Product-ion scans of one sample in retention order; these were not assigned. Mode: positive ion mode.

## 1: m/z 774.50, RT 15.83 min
strong (>30%): 184.0723 758.5657 759.5657 760.5783
medium (5-30%): 737.4459 758.2298 759.2301 760.2181 763.4092 769.3065

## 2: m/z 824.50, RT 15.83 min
strong (>30%): 806.5540 818.4247 818.4937 820.5153 821.5143
medium (5-30%): 184.0736 807.5797 809.4365 812.3727 817.5221

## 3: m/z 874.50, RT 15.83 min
strong (>30%): 660.4714 853.5061 856.5389 857.5041 858.5421 859.5916 861.5513 862.5167 864.4416 867.4427

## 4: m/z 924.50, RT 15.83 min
strong (>30%): 416.2036 734.3661 814.3093 908.4186 914.8464 915.3785 919.4930 920.8858 921.5258 922.5245

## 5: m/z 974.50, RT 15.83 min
strong (>30%): 416.2153 692.3678 702.3372 900.2058 957.3404 965.5217 967.4745 968.1730 972.3201 974.4968

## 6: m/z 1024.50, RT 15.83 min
strong (>30%): 416.2158 702.3475 1001.4711 1007.6118 1009.5322 1012.2210 1018.9788 1019.5373 1022.7464 1024.5066

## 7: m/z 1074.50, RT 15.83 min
strong (>30%): 416.2220 545.2654 1033.1349 1051.6322 1056.5577 1058.9357 1062.6163 1063.6720 1066.9862 1069.8063

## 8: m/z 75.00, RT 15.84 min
strong (>30%): 59.0485
medium (5-30%): 53.0011 57.0576 60.0511 61.0368 69.0443 72.0862
weak (<5%): 53.0387 54.0050 60.0808

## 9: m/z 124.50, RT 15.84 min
strong (>30%): 58.0648 59.0485 118.0847
medium (5-30%): 59.0714 65.0379 73.0654 91.0540 108.0788 119.0862 121.0300

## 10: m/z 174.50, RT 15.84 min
strong (>30%): 133.0642 135.0430 149.0206 158.1524 162.1120
medium (5-30%): 107.0481 114.8926 117.0580 158.0977 170.0888

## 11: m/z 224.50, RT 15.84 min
strong (>30%): 91.0520 149.0202 165.0520 205.1569
medium (5-30%): 77.0364 93.0688 105.0681 214.2530 217.1029 220.1809

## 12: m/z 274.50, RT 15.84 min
strong (>30%): 149.0245
medium (5-30%): 88.0772 106.0877 150.0260 205.0878 227.2010 256.3021
weak (<5%): 57.0708 201.0478 257.3080

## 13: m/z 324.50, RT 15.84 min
strong (>30%): 112.8983 279.2366 295.2293 307.2530 310.2379 312.3327 313.2238 314.3419
medium (5-30%): 297.2458 311.2455

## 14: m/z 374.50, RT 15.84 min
strong (>30%): 353.2103 358.2956 370.2966 371.3040
medium (5-30%): 85.0300 105.0705 149.0240 354.2215 365.2806 367.1506

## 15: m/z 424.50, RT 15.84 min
strong (>30%): 119.0851 157.1229 407.2984 408.3087 409.1590 415.2078 417.2592
medium (5-30%): 135.0788 215.1638 387.1774

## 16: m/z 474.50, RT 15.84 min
strong (>30%): 453.1692 454.1733 468.3088 469.3084
medium (5-30%): 184.0734 341.0169 429.0926 440.3323 445.1191 455.1691

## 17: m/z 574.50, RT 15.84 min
strong (>30%): 483.1202 542.1924 543.1990 553.2820 555.2976 556.2918 560.2048 561.3171 565.3273 566.3826

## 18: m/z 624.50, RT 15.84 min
strong (>30%): 355.0699 356.0716 610.1819 611.1852 612.1823 613.3254 615.3195 616.1696 617.4528 619.4878

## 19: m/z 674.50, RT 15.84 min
strong (>30%): 409.1628 429.0903 652.3238 653.2870 655.3602 657.3189 658.3522 661.3569 663.3830 669.3213

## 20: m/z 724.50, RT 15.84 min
strong (>30%): 184.0761 481.3535 701.3839 703.5770 706.3721 708.4047 710.4388 713.3223 717.3474 721.3958

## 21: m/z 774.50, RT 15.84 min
strong (>30%): 184.0732 758.5639 759.5723
medium (5-30%): 737.4481 758.2293 759.2256 760.2149 760.5768 763.3970 769.3083

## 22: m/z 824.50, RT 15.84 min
strong (>30%): 425.1376 453.1683 806.5758 810.5907 816.5689 818.4614 820.5226 821.5173 822.5255
medium (5-30%): 571.3956

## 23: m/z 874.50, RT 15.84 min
strong (>30%): 453.1629 855.1646 857.5582 860.4385 860.5746 862.4236 864.3161 864.4927 865.4559 868.1713

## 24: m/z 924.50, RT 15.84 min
strong (>30%): 690.3632 772.2892 900.5892 906.2686 907.3751 908.2549 910.2318 912.9818 916.5264 920.9543

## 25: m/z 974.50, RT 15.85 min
strong (>30%): 398.2088 416.2144 702.3414 846.2268 955.2660 963.3854 964.0361 966.5854 967.5997 969.4205

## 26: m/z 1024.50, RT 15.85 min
strong (>30%): 416.2152 702.3476 1002.1505 1004.8735 1010.8571 1014.7015 1019.5984 1020.5781 1021.5318 1022.5986

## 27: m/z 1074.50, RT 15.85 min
strong (>30%): 416.2130 1050.6609 1051.5708 1055.6057 1057.1101 1058.6382 1060.4388 1062.4081 1068.4343 1069.5969

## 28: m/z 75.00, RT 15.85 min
strong (>30%): 59.0497
medium (5-30%): 53.0014 58.8809 61.0394 69.0424
weak (<5%): 53.0386 60.0434 60.0809 68.0484 72.0812

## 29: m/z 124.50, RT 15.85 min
strong (>30%): 58.0648 118.0848
medium (5-30%): 59.0486 59.0710 65.0374 72.0803 73.0642 117.0728 119.0840 121.0334

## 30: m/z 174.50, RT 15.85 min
strong (>30%): 135.0430 149.0249 158.1549 162.1119
medium (5-30%): 84.9602 105.0715 135.1087 143.0771 169.1242 170.0983

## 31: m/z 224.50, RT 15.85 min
strong (>30%): 77.0391 149.0240 159.0663 165.0551 177.0530 205.1601 214.2521
medium (5-30%): 93.0712 175.1485 219.1740

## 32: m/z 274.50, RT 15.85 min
strong (>30%): 149.0246
medium (5-30%): 88.0765 106.0867 150.0274 201.0481 205.0877 227.2025 256.3009 257.3062 270.2483

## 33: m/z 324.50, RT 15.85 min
strong (>30%): 279.2295 307.2401 310.2356 312.3282 314.3392
medium (5-30%): 112.8939 295.1910 302.3061 311.2323 320.2928

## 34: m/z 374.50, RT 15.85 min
strong (>30%): 353.2066 358.2937 370.2944 371.2984
medium (5-30%): 85.0276 105.0696 149.0209 351.1883 365.2742 367.2456

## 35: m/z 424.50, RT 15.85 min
strong (>30%): 119.0855 157.1230 407.3019 408.3044 409.1632 415.2162 417.2642
medium (5-30%): 135.0800 410.1728 416.2183

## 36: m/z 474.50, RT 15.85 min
strong (>30%): 184.0732 341.0187 453.1676 454.1719 468.3099
medium (5-30%): 342.0178 440.3352 445.1204 455.1749 469.3078

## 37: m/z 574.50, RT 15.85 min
strong (>30%): 310.2326 483.1147 542.1895 551.2871 555.3051 556.2747 558.3151 560.2026 566.3773 569.2679

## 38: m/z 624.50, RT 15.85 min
strong (>30%): 355.0681 610.1798 611.1853 612.1844 613.3342 615.4399 616.1672 617.4586 619.4780
medium (5-30%): 616.4442

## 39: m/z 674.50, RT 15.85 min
strong (>30%): 341.0204 409.1625 429.0858 651.2469 652.3375 655.3365 657.3320 658.4843 664.3911 671.3119

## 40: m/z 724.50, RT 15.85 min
strong (>30%): 184.0748 409.1667 425.1391 705.4081 706.5485 710.4449 711.4346 720.4020 721.3813 722.4290

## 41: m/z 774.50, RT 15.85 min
strong (>30%): 184.0753 758.5761 759.5726 760.5821
medium (5-30%): 737.4639 751.4233 758.2449 759.2162 760.2447 761.5778

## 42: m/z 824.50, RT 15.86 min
strong (>30%): 425.1358 453.1674 802.4240 806.5695 807.4330 807.5864 810.5721 813.4824 818.4745 820.5186

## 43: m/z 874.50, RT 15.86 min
strong (>30%): 600.4879 702.3488 854.4106 855.2397 856.5567 858.5725 859.3624 861.4403 866.5348 869.2534

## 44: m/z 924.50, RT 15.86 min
strong (>30%): 416.2155 828.2520 874.2235 910.5270 913.5533 914.4338 914.8221 921.1642 921.5308 921.9831

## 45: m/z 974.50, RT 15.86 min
strong (>30%): 416.2100 900.1946 948.8388 951.3722 960.1431 960.6071 961.6011 963.8400 964.3596 970.4070

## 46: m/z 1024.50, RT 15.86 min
strong (>30%): 416.2174 702.3306 999.3538 1003.5880 1008.1306 1008.4838 1012.2563 1015.4270 1017.1080 1017.2489

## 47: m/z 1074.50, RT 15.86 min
strong (>30%): 416.2138 1053.7679 1058.9310 1059.5621 1060.8159 1063.4534 1064.7845 1068.8158 1069.6007 1071.6895

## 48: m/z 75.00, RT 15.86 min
strong (>30%): 59.0486
medium (5-30%): 53.0017 53.0384 56.0497 58.0701 60.0504 61.0301 69.0443 70.0673 72.0779

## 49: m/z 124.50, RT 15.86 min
strong (>30%): 58.0647 59.0485 118.0854
medium (5-30%): 59.0719 65.0378 72.0806 73.0633 103.0487 109.0104 121.0294

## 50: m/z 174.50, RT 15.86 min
strong (>30%): 135.0462 149.0266 158.1541
medium (5-30%): 73.0653 91.0537 102.0939 105.0710 133.1028 158.0987 162.1131

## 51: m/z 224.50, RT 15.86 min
strong (>30%): 149.0246 205.1599 214.2541
medium (5-30%): 93.0697 129.0722 159.0693 165.0563 177.1233 220.1825 222.1137

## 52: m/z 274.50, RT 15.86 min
strong (>30%): 149.0234
medium (5-30%): 88.0768 106.0870 150.0274 205.0871 227.2023 256.3025
weak (<5%): 57.0702 201.0441 270.2422

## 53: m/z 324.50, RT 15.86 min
strong (>30%): 279.2304 302.3029 307.2492 310.2343 311.2348 312.3249 314.3409 317.1126
medium (5-30%): 112.8961 313.2160

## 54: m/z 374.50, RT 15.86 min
strong (>30%): 149.0236 353.2115 358.2984 370.2986 371.3049
medium (5-30%): 105.0682 355.2343 365.2821 367.2470 372.3191

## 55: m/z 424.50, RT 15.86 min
strong (>30%): 119.0862 157.1239 407.3025 408.3019 409.1616 415.2152 417.2635
medium (5-30%): 135.0828 416.2197 418.2715

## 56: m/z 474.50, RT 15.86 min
strong (>30%): 184.0747 440.3280 453.1700 454.1744 468.3121
medium (5-30%): 341.0194 429.0961 445.1192 455.1654 469.3079

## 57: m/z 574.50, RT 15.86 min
strong (>30%): 310.2350 483.1198 542.1854 543.1937 553.2956 555.2909 556.2823 557.2693 560.2098 566.3759

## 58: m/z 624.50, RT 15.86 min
strong (>30%): 355.0722 610.1851 611.1864 612.1855 616.1785
medium (5-30%): 601.3329 613.1873 613.3253 615.4396 617.4518

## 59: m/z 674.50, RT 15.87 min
strong (>30%): 341.0196 355.0746 409.1638 410.1703 429.0871 430.0977 651.3332 655.2977 659.4253 667.4097

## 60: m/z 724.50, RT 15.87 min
strong (>30%): 184.0713 409.1689 701.3807 704.4839 707.0972 708.4323 711.4197 715.3275 717.3433 720.3883

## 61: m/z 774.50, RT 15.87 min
strong (>30%): 184.0722 758.5613 759.5662
medium (5-30%): 409.1598 737.4424 758.2332 760.5816 761.5651 768.4670 770.5198

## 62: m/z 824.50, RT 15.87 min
strong (>30%): 425.1441 453.1722 806.5818 812.5339 814.5234 818.4829 819.4835 820.3655 820.5219 821.5388

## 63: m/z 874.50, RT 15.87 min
strong (>30%): 416.2130 850.5945 852.8154 853.4442 858.3096 858.5404 858.7957 867.4931 871.5429 872.5391

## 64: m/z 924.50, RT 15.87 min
strong (>30%): 248.1238 678.4041 909.5251 910.2695 915.5637 916.5565 917.5665 919.5958 921.5417 921.9011

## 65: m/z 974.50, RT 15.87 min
strong (>30%): 120.0810 398.2068 416.2135 702.3243 961.5308 962.1575 968.2113 968.3831 971.3648 972.1086

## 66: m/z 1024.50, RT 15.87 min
strong (>30%): 288.1566 416.2112 944.4805 1004.3270 1008.6836 1012.5688 1013.5648 1018.5021 1021.4577 1022.3073

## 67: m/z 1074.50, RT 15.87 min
strong (>30%): 416.2138 1055.5632 1056.6202 1058.6882 1059.6572 1060.5863 1062.1564 1065.4961 1070.7363 1072.3501

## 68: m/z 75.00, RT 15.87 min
strong (>30%): 59.0502
medium (5-30%): 53.0030 58.8734 60.0466 61.0299 61.0421 65.0396 69.0447
weak (<5%): 60.0820 72.0798

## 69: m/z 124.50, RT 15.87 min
strong (>30%): 58.0650 72.0792 118.0857
medium (5-30%): 59.0482 59.0707 65.0394 73.0651 93.0507 121.0307 122.0956

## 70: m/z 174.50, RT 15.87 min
strong (>30%): 135.0453 149.0238 158.1538
medium (5-30%): 105.0708 123.0821 135.1047 143.0748 152.1445 159.1576 170.0983

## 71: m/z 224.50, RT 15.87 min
strong (>30%): 93.0678 129.0693 149.0211 159.0639 165.0561 205.1592 217.1030 222.1107
medium (5-30%): 177.0535 214.2519

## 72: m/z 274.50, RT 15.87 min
strong (>30%): 149.0227
medium (5-30%): 88.0749 106.0856 150.0257 227.1987 256.2974
weak (<5%): 57.0687 201.0439 205.0881 270.2425

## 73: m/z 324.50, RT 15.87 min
strong (>30%): 279.2334 302.3050 310.2332 312.3257 314.3382
medium (5-30%): 112.8954 307.2399 311.2334 313.2193 320.2867

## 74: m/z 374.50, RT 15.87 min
strong (>30%): 105.0720 149.0243 353.2106 358.2973 365.2860 370.2948
medium (5-30%): 85.0299 365.1652 371.3010 372.3088

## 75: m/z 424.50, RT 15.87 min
strong (>30%): 119.0868 157.1236 407.3019 408.3036 409.1645 415.2100
medium (5-30%): 387.1824 414.2110 417.2676 418.2730

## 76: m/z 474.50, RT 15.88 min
strong (>30%): 184.0731 440.3295 453.1674 454.1679 468.3086
medium (5-30%): 341.0175 429.0884 445.1197 455.1729 469.3092

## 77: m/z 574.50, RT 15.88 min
strong (>30%): 310.2325 483.1153 542.1864 553.2740 555.2833 556.2795 557.2824 560.1993 566.3744 569.2953

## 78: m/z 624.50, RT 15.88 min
strong (>30%): 355.0700 610.1810 611.1808 612.1814 613.3282 616.1663 619.4868
medium (5-30%): 613.1938 615.3144 615.4432

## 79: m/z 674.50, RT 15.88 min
strong (>30%): 409.1636 429.0920 651.2125 651.2988 657.3542 659.3898 661.3623 665.3178 666.3919 667.1866

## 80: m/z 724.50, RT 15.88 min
strong (>30%): 184.0728 425.1409 701.4108 707.4081 708.4173 709.4212 710.4316 717.3526 718.5001 722.4303

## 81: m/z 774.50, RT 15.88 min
strong (>30%): 184.0738 758.5726 759.5692 760.5757
medium (5-30%): 758.2172 759.3785 761.5852 769.2948 769.4264 770.5141

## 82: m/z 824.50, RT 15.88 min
strong (>30%): 425.1346 806.5660 808.5851 818.4621 820.5211 821.4172 821.5176 822.5312
medium (5-30%): 453.1687 589.4100

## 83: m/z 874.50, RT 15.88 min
strong (>30%): 674.4171 736.3625 740.3081 853.2818 853.3597 854.5233 858.5649 859.4532 862.4337 864.3442

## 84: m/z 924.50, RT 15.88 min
strong (>30%): 416.2196 556.2732 752.3212 905.4580 906.4600 907.2676 908.2314 909.5213 914.5186 918.5623

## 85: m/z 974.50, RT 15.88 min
strong (>30%): 416.2157 954.1685 958.1063 958.5316 958.6450 960.5389 963.4985 965.5363 969.5920 972.1183

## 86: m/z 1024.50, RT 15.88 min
strong (>30%): 416.2210 702.3452 1004.9600 1005.0573 1007.9444 1009.5623 1014.5650 1018.5331 1021.4665 1021.7409

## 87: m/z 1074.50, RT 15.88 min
strong (>30%): 416.2111 1054.2539 1056.7904 1059.7733 1060.4456 1060.5576 1061.9407 1062.6633 1066.5875 1067.0551

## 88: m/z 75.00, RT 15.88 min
strong (>30%): 59.0499
medium (5-30%): 53.0021 53.0392 56.0462 60.0464 61.0371 69.0446 70.0638 72.0787
weak (<5%): 64.9774

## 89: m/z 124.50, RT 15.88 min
strong (>30%): 58.0665 59.0496 118.0874
medium (5-30%): 59.0739 65.0393 72.0818 73.0665 77.0388 79.0545 117.0650

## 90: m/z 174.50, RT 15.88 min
strong (>30%): 135.0486 149.0245 158.1551 170.0945
medium (5-30%): 81.0713 93.0675 133.0664 135.1048 152.1475 172.1217

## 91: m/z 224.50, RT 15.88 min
strong (>30%): 149.0206 159.0640 165.0550 205.1579 217.1082 219.1719 220.1811 222.1147
medium (5-30%): 193.1554 214.2498

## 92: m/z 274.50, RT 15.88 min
strong (>30%): 149.0225
medium (5-30%): 57.0692 88.0754 106.0852 150.0265 205.0860 227.2001 256.2987 270.2498
weak (<5%): 257.3019

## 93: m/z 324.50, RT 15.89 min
strong (>30%): 279.2299 302.3034 310.2349
medium (5-30%): 277.2168 303.3070 308.2480 311.2333 312.3231 313.2230 314.3407

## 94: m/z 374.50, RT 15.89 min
strong (>30%): 149.0221 353.2058 370.2888
medium (5-30%): 105.0691 203.0619 351.1989 358.2923 365.2768 367.2393 371.2945

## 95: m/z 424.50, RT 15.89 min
strong (>30%): 119.0844 157.1216 387.1794 407.2997 409.1628 415.2105 417.2625
medium (5-30%): 135.0796 408.3024 409.2863

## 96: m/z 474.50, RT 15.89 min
strong (>30%): 184.0729 440.3271 453.1686 454.1682 468.3078
medium (5-30%): 341.0166 429.0891 445.1231 455.1762 469.3002

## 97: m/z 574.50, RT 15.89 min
strong (>30%): 310.2365 483.1242 542.1841 555.2987 556.2805 557.2862 558.2896 560.1973 566.3798 569.2974

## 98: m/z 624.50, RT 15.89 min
strong (>30%): 355.0707 610.1851 611.1772 612.1843 613.3318 616.1637
medium (5-30%): 615.4354 617.1809 617.4572 619.4846

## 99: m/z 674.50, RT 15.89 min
strong (>30%): 409.1584 429.0904 652.3492 655.3208 657.2638 659.2244 661.3789 664.3719 666.3737 667.2875

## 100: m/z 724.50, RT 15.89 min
strong (>30%): 184.0730 702.3754 703.3923 705.3851 713.3613 717.3467 718.3856 719.3704 721.3695 722.4252

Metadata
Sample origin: Homo sapiens
Instrument: TripleTOF 5600+
Sample: material: serum; clinical group: NASH without carcinoma; method: SWATH positive mode
Study: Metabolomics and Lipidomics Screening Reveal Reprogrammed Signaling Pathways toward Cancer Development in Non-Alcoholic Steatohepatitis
